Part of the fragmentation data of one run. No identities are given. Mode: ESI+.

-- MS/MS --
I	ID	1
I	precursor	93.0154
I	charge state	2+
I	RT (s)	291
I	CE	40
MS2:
56.5151;4.4
56.9651;100.0
57.0338;6.0
59.7454;4.9
60.9580;94.2
64.9548;4.7
67.1417;4.7
69.5065;50.3
75.0262;21.9
76.5151;7.9
78.5117;64.3
82.4810;4.4
84.9597;45.6
85.0161;4.6
87.5167;5.5
90.0198;8.0
91.0102;8.6
109.1366;4.3
117.4654;4.1
125.6064;4.8

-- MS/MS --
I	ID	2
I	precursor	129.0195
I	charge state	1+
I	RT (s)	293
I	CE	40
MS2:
55.0546;2.5
56.9651;33.7
57.0534;1.6
60.9580;1.8
71.9295;2.1
78.9974;2.5
83.0491;2.7
84.0444;2.5
84.9597;100.0
85.0288;2.8
88.9524;8.7
90.0333;1.5
97.0077;33.3
102.0550;1.7
102.9703;27.4
104.9138;1.7
106.9634;2.3
120.0235;2.7
120.9806;15.5
125.9608;1.9

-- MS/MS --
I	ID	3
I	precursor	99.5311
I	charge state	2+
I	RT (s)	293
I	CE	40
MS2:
55.0182;1.8
55.0546;2.2
56.9651;100.0
58.0290;1.4
58.5049;5.6
60.0446;1.2
67.5100;40.6
70.0126;1.3
71.0490;4.6
72.0443;8.7
74.9755;1.3
76.5151;49.4
77.0127;3.7
78.9970;4.2
79.0179;27.5
79.5199;1.2
85.5205;13.2
86.0180;1.5
88.0232;37.8
88.5254;1.1
97.0078;22.1
97.0285;5.3

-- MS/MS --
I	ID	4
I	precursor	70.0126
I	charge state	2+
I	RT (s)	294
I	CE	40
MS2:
56.9651;100.0
59.2805;2.1
67.5100;44.2
74.9755;2.2
76.5151;45.6
85.5204;9.6

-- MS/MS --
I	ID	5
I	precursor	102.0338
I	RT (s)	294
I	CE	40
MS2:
55.0546;3.0
56.9651;67.1
57.0338;2.0
60.0447;4.9
60.9580;1.7
61.0400;1.3
71.9521;2.4
74.9754;1.2
79.0179;6.3
83.0491;1.3
84.9597;100.0
85.0284;4.0
88.0232;8.1
91.0103;2.1
97.0078;2.1

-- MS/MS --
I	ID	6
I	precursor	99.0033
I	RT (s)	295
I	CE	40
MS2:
55.0180;1.4
56.9651;100.0
58.0290;1.2
60.9867;1.8
71.0492;4.5
71.0603;1.4
72.0443;4.8
77.0127;1.2
78.9970;8.2
79.0179;23.8
88.0231;22.4
97.0077;28.2
97.0286;1.7
99.0032;20.4

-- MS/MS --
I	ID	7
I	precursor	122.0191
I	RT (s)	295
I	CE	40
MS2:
56.9651;27.7
61.0399;10.1
71.9518;1.1
78.9970;2.8
79.0177;9.4
84.9598;100.0
85.9631;1.7
86.9928;1.3
88.0231;11.2
97.0078;14.8
99.0032;1.5
102.9704;29.8
105.0032;6.9
122.0192;29.0

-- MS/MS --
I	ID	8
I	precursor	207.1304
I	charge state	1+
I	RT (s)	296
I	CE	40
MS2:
56.9651;15.4
84.9601;22.1
85.0285;100.0
86.0317;62.0
87.0325;43.0
111.9137;12.1
174.9849;16.1

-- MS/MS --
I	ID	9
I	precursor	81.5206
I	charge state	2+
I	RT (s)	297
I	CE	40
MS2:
50.4427;1.1
53.0388;1.5
56.9651;100.0
58.5049;5.4
60.9580;14.5
67.5100;42.8
69.5067;7.6
74.9754;1.8
76.5151;51.9
77.0171;1.2
78.5117;9.8
79.0179;1.5
79.0543;1.4
85.5206;8.3
97.0074;2.0

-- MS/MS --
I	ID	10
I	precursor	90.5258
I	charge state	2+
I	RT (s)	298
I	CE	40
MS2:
56.9650;100.0
58.5048;7.6
67.5100;43.0
70.0124;1.4
74.9753;1.8
76.5151;51.4
77.0170;1.0
79.0179;10.6
85.5206;8.1
88.0232;11.6
97.0285;1.0

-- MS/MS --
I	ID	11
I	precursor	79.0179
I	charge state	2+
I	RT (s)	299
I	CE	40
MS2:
56.9651;100.0
58.5048;6.1
67.5100;42.0
74.9754;2.2
76.5152;44.8
77.0170;1.0
79.0179;2.4
85.5206;5.1
88.0232;1.7
97.0078;1.5

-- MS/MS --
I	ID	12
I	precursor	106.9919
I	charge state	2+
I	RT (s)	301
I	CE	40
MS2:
56.8718;3.0
56.9653;14.4
60.9580;16.8
62.3991;2.9
66.2686;2.4
72.9900;2.8
78.9973;7.4
79.0539;21.1
81.4059;2.9
83.4753;3.0
85.0658;3.2
88.9526;33.9
92.7702;3.0
94.6426;2.7
97.0075;100.0
104.6817;3.0
110.5271;3.2
124.0147;3.5
124.9775;2.7
125.0115;11.4
146.6100;2.8

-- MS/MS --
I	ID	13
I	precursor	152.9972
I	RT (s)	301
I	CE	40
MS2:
55.9348;10.8
72.9372;4.3
78.9970;5.4
88.9528;13.9
90.9476;3.9
97.0076;100.0
125.0023;34.5
125.9610;3.5
135.9455;4.2

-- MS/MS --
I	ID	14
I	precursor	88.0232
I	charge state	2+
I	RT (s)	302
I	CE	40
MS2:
56.9651;100.0
58.5049;4.7
60.0448;1.4
67.5100;31.5
70.0651;2.1
74.9755;2.1
76.5152;48.4
77.0127;2.0
77.0171;1.3
79.0179;7.0
85.5206;10.2
88.0233;8.5

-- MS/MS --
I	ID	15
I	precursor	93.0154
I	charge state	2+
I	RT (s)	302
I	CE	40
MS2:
56.9651;100.0
57.0338;7.9
59.5734;4.0
60.5012;6.8
60.9580;90.3
67.4865;4.3
67.6101;4.7
69.5066;43.7
75.0262;24.1
76.5153;7.3
78.5117;60.1
78.6429;4.3
83.0437;4.0
84.9600;47.2
90.0195;7.0
91.0103;11.0
102.9705;6.8
110.9159;4.3
119.1483;4.6
127.2397;3.9
147.8519;4.9
184.3731;4.4

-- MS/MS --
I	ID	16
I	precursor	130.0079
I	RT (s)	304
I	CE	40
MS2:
50.0430;1.4
55.0546;2.8
56.9651;26.2
70.9420;1.6
83.0487;2.2
84.0443;1.9
84.0805;1.7
84.9597;100.0
88.9527;7.4
97.0078;35.1
102.9706;22.5
120.0234;2.4
120.0320;2.0
120.9808;16.2

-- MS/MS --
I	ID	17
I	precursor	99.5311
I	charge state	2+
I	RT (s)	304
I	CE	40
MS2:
56.0497;1.4
56.9651;100.0
58.5049;9.5
60.9867;1.4
67.5100;44.7
71.0495;1.5
72.0444;7.5
76.5151;60.7
77.0129;1.5
78.9970;3.2
79.0180;23.9
79.5197;1.2
83.0131;1.4
85.5207;13.1
86.0180;1.5
88.0232;35.1
97.0077;18.9
97.0286;5.4

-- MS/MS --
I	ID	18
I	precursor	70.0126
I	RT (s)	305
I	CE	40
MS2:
56.9651;100.0
58.5048;9.1
67.5100;48.3

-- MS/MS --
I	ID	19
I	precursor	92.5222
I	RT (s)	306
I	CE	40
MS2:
56.0496;4.1
56.9651;96.7
57.0340;19.3
58.9610;9.2
60.9580;100.0
75.0262;9.6
81.0145;7.9
84.9595;35.3
90.0199;17.0
91.0105;4.5

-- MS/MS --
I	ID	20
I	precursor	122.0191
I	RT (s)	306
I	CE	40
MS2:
56.9651;23.4
60.9867;1.1
61.0399;14.7
71.9517;1.1
78.9970;3.2
84.9597;100.0
85.9631;1.6
86.9926;1.4
97.0077;13.6
99.0033;1.6
102.9704;27.8
105.0033;6.4
122.0192;29.4

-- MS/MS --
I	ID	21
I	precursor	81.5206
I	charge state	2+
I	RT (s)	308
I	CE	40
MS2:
52.0975;1.1
53.0390;2.0
56.9651;100.0
58.5049;4.9
60.9580;14.6
67.5100;34.4
69.5068;5.3
74.5993;1.1
74.9754;4.0
76.5151;46.7
78.5117;7.6
79.0179;1.1
79.0542;1.4
85.5206;5.5
87.5173;1.1
88.0232;1.1
97.0078;3.7
127.5279;1.0

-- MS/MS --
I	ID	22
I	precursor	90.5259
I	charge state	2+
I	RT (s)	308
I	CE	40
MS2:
56.9651;100.0
58.5048;6.9
60.9580;1.1
67.5100;42.3
74.9756;1.4
76.5151;54.2
79.0179;9.7
85.5206;9.6
88.0231;15.1
97.0285;1.4

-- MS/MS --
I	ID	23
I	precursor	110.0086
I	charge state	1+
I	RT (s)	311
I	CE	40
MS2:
56.9651;100.0
70.9975;6.3
79.0177;37.8
88.0229;56.5
100.0236;6.7

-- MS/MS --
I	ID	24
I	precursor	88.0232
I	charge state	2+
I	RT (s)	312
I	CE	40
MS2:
56.9651;100.0
58.5049;4.5
60.0448;1.9
67.5100;33.7
70.0652;1.8
74.9756;1.6
76.5152;50.7
77.0129;2.1
79.0179;8.4
85.5206;9.1
86.0180;1.4
88.0233;8.7
97.0285;1.6

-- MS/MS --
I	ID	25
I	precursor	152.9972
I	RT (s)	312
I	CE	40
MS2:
55.9347;11.1
72.9373;3.5
78.9970;9.9
88.9527;11.8
90.9480;3.8
95.0491;2.5
97.0076;100.0
106.9922;8.9
107.0001;2.2
125.0022;38.4
125.9613;3.9
135.9455;3.0

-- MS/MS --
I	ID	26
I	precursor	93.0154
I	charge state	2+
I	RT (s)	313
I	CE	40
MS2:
50.7225;4.1
56.9650;96.4
57.0338;16.7
58.6279;4.1
60.5017;5.9
60.9580;100.0
65.1866;4.2
67.5100;6.5
69.5066;52.7
75.0260;17.9
76.5151;7.5
78.5118;60.7
81.0147;7.1
84.9595;33.4
87.5173;7.3
90.0198;5.7
91.0102;6.5
95.8260;4.9
109.7656;4.7
157.1660;4.6
174.1145;4.4
180.4341;4.3

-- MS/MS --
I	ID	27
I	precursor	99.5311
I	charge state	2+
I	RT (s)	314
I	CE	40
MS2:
55.0180;1.4
56.9651;100.0
58.0292;1.6
58.5049;10.1
60.9866;1.3
67.5101;36.8
71.0494;5.4
72.0443;6.6
74.9754;1.1
76.5151;57.8
77.0126;1.4
77.0166;1.2
78.9971;3.8
79.0180;27.1
83.0132;2.2
85.5206;14.0
86.0180;3.4
88.0232;42.3
97.0077;21.6
97.0285;5.8
129.0704;1.0

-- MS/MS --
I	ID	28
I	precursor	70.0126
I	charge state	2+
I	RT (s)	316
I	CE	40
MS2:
56.9651;100.0
58.5048;4.3
58.7520;2.2
67.5099;40.8
75.7736;2.2
76.5152;61.1
85.5207;3.3
86.6682;2.6

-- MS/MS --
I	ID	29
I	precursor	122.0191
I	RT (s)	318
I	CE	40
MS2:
56.9651;26.4
61.0399;12.8
78.9970;2.8
79.0179;7.7
79.0539;1.0
84.9598;100.0
85.9634;2.4
86.9928;2.5
88.0231;9.7
95.0491;1.1
97.0078;14.2
99.0032;2.6
102.9705;26.9
105.0031;4.8
122.0192;23.0

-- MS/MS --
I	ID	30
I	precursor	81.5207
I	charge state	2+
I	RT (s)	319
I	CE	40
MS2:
53.0388;1.6
56.9651;100.0
58.5048;5.9
60.9580;18.4
63.3147;1.1
67.5101;38.2
69.5067;4.3
74.9757;1.7
76.5151;53.2
78.5117;11.4
79.0542;1.4
85.5207;8.6
87.5169;3.8
88.0232;2.3
97.0073;2.2
123.1454;1.0
138.7995;1.1

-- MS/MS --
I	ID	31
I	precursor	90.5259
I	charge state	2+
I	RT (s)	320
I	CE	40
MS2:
56.9651;100.0
58.5048;7.5
60.9580;1.2
67.5100;43.9
74.9756;1.4
76.5151;55.0
79.0179;7.6
85.5206;8.8
88.0232;12.9
97.0288;1.6

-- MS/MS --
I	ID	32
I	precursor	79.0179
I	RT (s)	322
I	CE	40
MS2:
56.9651;100.0
58.5048;5.1
67.5100;41.0
68.0118;1.2
74.9755;1.9
76.5153;45.9
79.0179;1.9

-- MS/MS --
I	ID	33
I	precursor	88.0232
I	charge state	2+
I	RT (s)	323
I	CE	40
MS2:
56.9651;100.0
58.5048;5.1
67.5100;34.7
70.0655;2.3
74.9754;2.0
76.5152;48.7
77.0131;2.0
79.0178;7.6
85.5205;8.2
86.0180;1.9
88.0233;9.8

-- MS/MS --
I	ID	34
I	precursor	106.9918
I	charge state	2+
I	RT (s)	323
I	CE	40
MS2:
54.7695;3.0
55.4467;2.5
56.9651;4.1
58.7632;2.6
60.9579;16.2
62.4747;2.7
71.9293;5.1
72.2328;2.7
78.9970;10.6
79.0542;23.4
81.3243;3.0
88.9525;26.2
88.9895;3.0
97.0077;100.0
97.4082;2.6
124.9739;11.1
125.0034;3.0
125.0114;13.6
125.9608;3.2
136.6739;2.9

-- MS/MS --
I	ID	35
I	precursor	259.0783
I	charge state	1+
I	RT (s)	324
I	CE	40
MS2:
52.7429;100.0
54.3419;72.1
57.0437;72.3
57.6056;69.9
64.2718;68.7
94.3055;86.3
120.5268;84.6
226.9321;80.3

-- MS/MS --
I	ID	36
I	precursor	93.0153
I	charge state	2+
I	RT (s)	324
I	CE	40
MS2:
56.9651;99.6
57.0337;9.0
58.0289;4.7
60.9580;100.0
67.5100;9.0
69.5066;42.3
75.0262;7.3
76.5153;8.4
78.5117;51.5
81.0003;4.9
81.0147;5.0
84.9596;55.2
87.5170;4.9
90.0199;9.5
91.0103;9.2
102.9704;8.6
106.9709;4.5
110.2855;4.2
120.9809;4.9
131.1917;4.3
147.2756;4.4
168.4190;4.5

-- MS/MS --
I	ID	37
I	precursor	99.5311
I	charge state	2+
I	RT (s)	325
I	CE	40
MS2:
55.0182;1.6
56.9651;100.0
58.5048;5.0
60.9869;1.4
67.5100;44.0
71.0492;4.7
71.0594;1.2
72.0444;7.8
76.5151;63.7
77.0129;1.1
78.9971;4.1
79.0179;23.3
83.0128;1.4
85.5203;12.9
86.0179;1.9
88.0231;46.3
88.5248;1.8
97.0076;20.6
97.0285;3.8
116.9951;1.0

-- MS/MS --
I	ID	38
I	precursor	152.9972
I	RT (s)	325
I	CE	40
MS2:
55.9347;13.0
60.9867;2.6
68.9425;2.3
72.9370;8.6
78.9970;4.7
79.0540;2.4
88.9527;10.8
90.9066;2.3
90.9422;2.4
97.0077;100.0
106.9919;4.0
125.0024;35.5
125.9609;8.5
135.9464;2.5
137.9841;2.9

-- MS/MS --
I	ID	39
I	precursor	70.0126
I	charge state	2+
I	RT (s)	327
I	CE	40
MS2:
56.9651;100.0
58.5048;4.2
67.5100;48.8
76.2014;2.4
76.5150;56.4
85.5203;4.0
88.4500;2.3
99.7720;2.5
106.6934;2.5
112.8186;2.7
139.2126;2.9

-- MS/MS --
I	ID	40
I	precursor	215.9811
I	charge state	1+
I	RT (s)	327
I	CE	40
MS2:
78.8513;49.1
84.9595;54.5
88.1020;60.4
89.1354;55.5
115.4015;49.4
188.9250;100.0

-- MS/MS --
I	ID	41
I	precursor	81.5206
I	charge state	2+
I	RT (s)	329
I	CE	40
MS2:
56.9651;100.0
58.5048;4.7
60.9579;14.3
67.5100;40.0
69.5067;5.5
74.9754;3.4
76.5152;47.6
78.5118;4.4
85.5205;11.0
88.0234;3.9
97.0074;1.9

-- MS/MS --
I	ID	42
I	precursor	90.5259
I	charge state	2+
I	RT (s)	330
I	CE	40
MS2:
56.9651;100.0
58.5049;6.7
60.9580;1.0
67.5100;40.6
74.9752;1.6
76.5151;54.9
77.0170;1.4
79.0179;9.4
85.5204;10.5
88.0232;11.7
97.0281;1.2

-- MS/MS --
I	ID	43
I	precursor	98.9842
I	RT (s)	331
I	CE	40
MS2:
56.9651;100.0
58.0291;1.2
60.9869;1.8
70.0129;1.2
71.0492;4.5
72.0443;4.2
74.9751;1.3
77.0129;1.8
78.9970;5.4
79.0179;23.0
88.0232;29.2
97.0077;26.0
97.0290;1.5
98.9841;67.4

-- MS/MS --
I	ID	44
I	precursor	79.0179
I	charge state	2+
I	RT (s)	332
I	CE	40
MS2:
56.9651;100.0
58.5049;4.8
67.5100;34.5
74.9754;1.4
76.5151;46.0
77.0170;1.1
79.0175;1.8
85.5204;7.4
88.0232;2.9
97.0076;1.3

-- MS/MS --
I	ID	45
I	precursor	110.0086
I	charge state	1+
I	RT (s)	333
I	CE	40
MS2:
56.9652;100.0
79.0180;28.3
81.0148;7.4
88.0229;46.4
100.0239;7.9

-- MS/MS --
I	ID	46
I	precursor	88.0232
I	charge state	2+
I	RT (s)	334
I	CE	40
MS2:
56.9651;100.0
58.5048;6.4
67.5100;34.6
68.0118;1.4
70.0652;2.1
74.9756;2.2
76.5152;48.7
77.0127;2.5
77.0171;1.7
79.0179;7.4
85.5205;9.8
88.0233;9.6

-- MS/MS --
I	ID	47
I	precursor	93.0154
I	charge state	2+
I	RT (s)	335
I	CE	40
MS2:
56.9652;70.2
57.0338;4.8
60.9581;100.0
63.3358;3.5
67.5100;5.0
69.5066;41.7
71.0292;3.4
75.0260;4.8
76.5151;3.5
78.5117;44.4
84.9594;28.7
87.4172;3.1
87.5054;3.5
90.0199;5.3
91.0103;6.6
102.9703;4.4
120.9807;4.3
140.5338;3.0
179.9497;3.6

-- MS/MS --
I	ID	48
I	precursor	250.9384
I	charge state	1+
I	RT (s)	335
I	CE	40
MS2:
77.9010;67.0
176.9377;100.0
194.9482;91.4
226.9857;64.1

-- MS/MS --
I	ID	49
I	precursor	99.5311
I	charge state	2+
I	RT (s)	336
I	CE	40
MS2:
55.0183;1.4
56.9651;100.0
58.5049;8.3
67.5101;46.3
70.0126;3.6
71.0492;1.8
71.0608;1.0
72.0445;5.5
76.5151;51.6
77.0128;2.0
79.0179;26.3
83.0128;1.1
85.5207;10.2
88.0232;38.0
88.5253;1.5
97.0077;13.0
97.0286;3.2

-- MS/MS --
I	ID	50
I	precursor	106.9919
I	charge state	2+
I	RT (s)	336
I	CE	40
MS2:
50.2248;3.4
53.8772;4.0
56.9652;16.6
58.4593;3.8
60.9580;17.8
64.9101;4.0
68.3536;3.8
78.9973;5.4
79.0543;18.8
88.9527;25.6
94.1027;3.9
97.0077;100.0
124.0142;4.7
125.0115;7.6

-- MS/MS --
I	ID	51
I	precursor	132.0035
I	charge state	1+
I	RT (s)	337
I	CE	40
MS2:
56.9651;35.9
57.0259;7.2
72.9372;90.5
84.9597;100.0
86.0966;91.6
90.9033;36.8
90.9479;71.1
97.0077;17.6
99.0036;38.8
102.9705;31.3
105.0036;29.4
108.9585;14.9
113.9635;14.8
122.0193;55.6
123.0139;8.0

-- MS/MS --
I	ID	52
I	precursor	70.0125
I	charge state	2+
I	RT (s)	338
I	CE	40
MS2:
56.9651;100.0
58.5047;3.9
67.5100;52.6
75.9663;2.1
76.5151;36.5
83.0213;2.1
83.0753;1.8
85.5204;4.9
92.6488;2.0
101.3898;1.9

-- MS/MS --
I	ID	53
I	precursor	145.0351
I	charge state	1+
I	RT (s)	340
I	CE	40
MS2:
56.9651;16.6
80.9451;1.0
84.9597;100.0
85.9631;4.1
86.9559;2.5
97.0079;6.5
99.0036;3.1
100.0243;1.2
102.9703;27.4
105.0031;3.3
116.9658;7.0
118.0343;1.0
120.9808;14.2
121.9661;1.2
122.0192;19.8
128.0194;2.8
138.9915;1.6

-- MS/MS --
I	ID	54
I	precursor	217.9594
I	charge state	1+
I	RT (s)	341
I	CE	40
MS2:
79.9142;20.4
82.0662;15.9
90.3794;15.7
100.2006;18.6
149.5780;17.1
194.9431;100.0

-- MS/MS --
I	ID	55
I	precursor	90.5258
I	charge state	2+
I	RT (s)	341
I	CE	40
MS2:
56.9651;100.0
58.5049;9.2
67.5100;43.4
68.0118;1.0
74.9753;1.9
76.5151;53.0
77.0170;1.3
79.0179;9.2
85.5206;8.7
88.0232;10.3
97.0285;1.6

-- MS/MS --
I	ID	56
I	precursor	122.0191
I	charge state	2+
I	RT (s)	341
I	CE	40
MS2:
52.4506;1.2
56.9651;22.2
60.9868;1.4
61.0398;17.8
67.0548;1.3
67.5100;5.1
69.8468;1.2
76.5153;2.2
78.9970;5.3
79.0180;10.3
79.0546;1.2
84.9598;80.8
86.9928;1.6
88.0231;11.2
95.0492;2.8
97.0078;34.9
99.0032;5.8
102.9705;22.2
105.0031;5.3
122.0192;100.0
138.9915;1.7
167.7605;1.4

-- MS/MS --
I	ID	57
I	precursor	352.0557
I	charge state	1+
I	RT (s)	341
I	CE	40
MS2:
55.8953;18.2
56.9652;44.4
84.9597;79.1
110.9754;70.0
116.9864;27.8
128.9858;100.0
146.9963;95.0
170.9971;19.4
192.0190;78.1
210.0295;25.7
342.0686;24.5
352.0543;26.7

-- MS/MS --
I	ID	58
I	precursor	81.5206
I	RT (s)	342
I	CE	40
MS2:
56.9651;100.0
60.9581;10.5
71.0291;6.6
74.9754;1.2
79.0182;3.0

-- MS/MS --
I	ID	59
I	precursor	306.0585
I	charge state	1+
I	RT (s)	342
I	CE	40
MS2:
61.7044;68.3
84.4841;72.6
126.7136;77.0
193.9717;75.9
255.3130;100.0
277.3931;79.0
297.8211;79.2

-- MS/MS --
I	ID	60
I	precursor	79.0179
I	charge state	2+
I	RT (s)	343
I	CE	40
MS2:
56.9651;100.0
58.5049;6.0
67.5100;37.8
74.9756;1.9
76.5152;45.5
77.0171;1.0
79.0182;1.3
85.5206;5.2
88.0233;2.1

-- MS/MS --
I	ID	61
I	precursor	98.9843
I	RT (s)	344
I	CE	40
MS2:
56.9651;100.0
71.0492;2.0
77.0127;2.8
77.0168;1.1
79.0179;21.3
87.0041;9.0
88.0232;30.7
96.0094;3.3
97.0077;9.0
97.0285;3.1
98.9841;38.7

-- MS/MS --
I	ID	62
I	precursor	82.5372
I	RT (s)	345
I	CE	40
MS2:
55.0546;10.0
56.9651;100.0
58.9980;4.0
60.0217;2.8
60.9579;2.1
62.0239;2.0
69.0270;2.7
71.0291;98.8
72.0278;4.5
74.0965;2.9
77.0085;4.5
80.0346;47.5

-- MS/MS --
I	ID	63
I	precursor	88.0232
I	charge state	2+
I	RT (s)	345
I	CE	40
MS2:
56.9651;100.0
58.5048;5.9
60.0448;1.4
67.5100;33.4
70.0651;3.2
74.9756;2.8
76.5152;43.1
77.0129;3.0
79.0179;6.5
85.5205;10.9
86.0183;2.3
88.0233;8.9

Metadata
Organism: Canis lupus familiaris
Mass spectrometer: Thermo Q Exactive Orbitrap
Material: serum
Sample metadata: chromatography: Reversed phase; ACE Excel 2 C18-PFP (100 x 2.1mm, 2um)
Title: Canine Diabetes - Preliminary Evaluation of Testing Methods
